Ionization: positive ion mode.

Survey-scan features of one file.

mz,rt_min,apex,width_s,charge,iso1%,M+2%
138.979,14.16,1.6e1,4,-,-,-
113.969,14.17,1.8e1,4,-,-,-
552.546,14.18,2.1e1,4,-,-,-
618.587,14.19,1.9e1,11,-,-,-
183.959,14.19,1.7e1,4,-,-,-
604.571,14.19,1.3e1,5,-,-,-
114.016,14.19,1.1e1,10,-,-,-
144.982,14.21,1.8e1,4,-,-,-
554.549,14.21,1.6e1,10,-,-,-
101.506,14.21,1.5e1,13,-,-,-
572.504,14.21,1.2e1,3,-,-,-
490.435,14.21,2.1e1,4,-,-,-
616.577,14.21,1.0e1,3,-,-,-
140.994,14.22,5.4e1,8,-,-,-
141.983,14.22,3.9e1,4,-,-,-
606.581,14.22,1.8e1,5,-,-,-
111.519,14.23,7.2e1,67,-,-,-
141.977,14.23,4.5e1,4,-,-,-
244.889,14.23,1.5e1,9,-,-,-
481.458,14.23,1.1e1,4,-,-,-
438.397,14.24,1.6e1,5,-,-,-
113.964,14.24,1.5e1,4,-,-,-
560.516,14.25,1.1e1,3,-,-,-
112.517,14.26,3.7e1,19,-,-,-
101.508,14.26,1.5e1,7,-,-,-
476.415,14.26,1.5e1,3,-,-,-
468.442,14.27,1.9e1,3,-,-,-
243.886,14.27,4.9e1,3,-,-,-
532.482,14.28,1.0e1,6,-,-,-
649.641,14.29,1.2e1,6,-,-,-
114.011,14.29,1.1e1,4,-,-,-
548.518,14.30,1.6e1,6,-,-,-
482.483,14.30,1.1e1,5,-,-,-
455.429,14.30,1.0e1,5,-,-,-
140.998,14.31,5.3e1,4,-,-,-
128.951,14.31,1.1e1,5,-,-,-
578.553,14.32,2.1e1,4,-,-,-
468.454,14.32,1.9e1,4,1,42,-
138.970,14.33,2.6e1,7,-,-,-
520.489,14.33,1.9e1,9,1,47,-
624.656,14.33,1.1e1,12,-,-,-
144.990,14.33,1.1e1,3,-,-,-
223.986,14.33,5.7e1,12,-,-,-
145.957,14.33,3.5e1,7,-,-,-
115.964,14.33,3.3e1,16,-,-,-
478.434,14.33,2.5e1,11,-,-,-
580.574,14.33,2.4e1,7,-,-,-
566.559,14.33,2.3e1,4,-,-,-
110.018,14.33,2.1e1,7,-,-,-
101.007,14.33,1.4e1,6,-,-,-
554.549,14.34,2.7e1,4,-,-,-
518.473,14.34,1.9e1,3,-,-,-
648.630,14.34,1.3e1,8,-,-,-
408.364,14.34,1.1e1,4,-,-,-
137.965,14.35,2.1e1,16,-,-,-
676.670,14.35,1.1e1,6,-,-,-
140.995,14.36,5.4e1,8,-,-,-
480.458,14.36,2.4e1,4,-,-,-
532.492,14.36,2.0e1,5,-,-,-
440.413,14.36,1.1e1,2,-,-,-
522.501,14.37,1.8e1,3,-,-,-
550.543,14.37,1.7e1,3,-,-,-
570.487,14.37,1.6e1,5,-,-,-
443.334,14.38,4.2e1,7,-,-,-
526.432,14.38,1.7e1,3,-,-,-
117.962,14.38,1.5e1,10,-,-,-
564.554,14.38,2.4e1,5,-,-,-
447.256,14.38,1.2e1,3,-,-,-
291.886,14.38,1.1e1,3,-,-,-
284.910,14.39,2.2e1,3,-,-,-
604.571,14.39,2.1e1,13,-,-,-
113.965,14.39,1.9e1,5,-,-,-
630.592,14.39,1.6e1,5,-,-,-
524.509,14.40,1.8e1,5,-,-,-
594.591,14.40,1.5e1,4,-,-,-
111.521,14.41,6.1e1,14,-,-,-
144.986,14.41,1.9e1,4,-,-,-
560.509,14.41,1.6e1,10,-,-,-
142.991,14.42,2.5e1,8,-,-,-
466.432,14.42,2.2e1,4,-,-,-
141.984,14.43,4.8e1,4,-,-,-
506.465,14.43,1.9e1,3,-,-,-
158.965,14.43,1.7e1,5,-,-,-
622.641,14.43,1.2e1,5,-,-,-
602.568,14.43,1.0e1,4,-,-,-
186.980,14.43,4.1e1,16,-,-,-
522.491,14.43,2.3e1,4,-,-,-
576.536,14.43,2.1e1,4,-,-,-
399.299,14.44,3.5e1,4,-,-,-
552.540,14.44,3.0e1,3,-,-,-
568.567,14.44,2.5e1,6,-,-,-
592.562,14.44,1.9e1,4,-,-,-
579.555,14.44,1.1e1,3,-,-,-
534.486,14.45,2.6e1,8,-,-,-
341.267,14.45,1.1e1,5,-,-,-
421.347,14.46,1.4e1,2,-,-,-
444.333,14.46,1.2e1,5,-,-,-
492.462,14.47,2.9e1,5,-,-,-
480.449,14.47,2.7e1,5,-,-,-
468.443,14.47,2.4e1,5,-,-,-
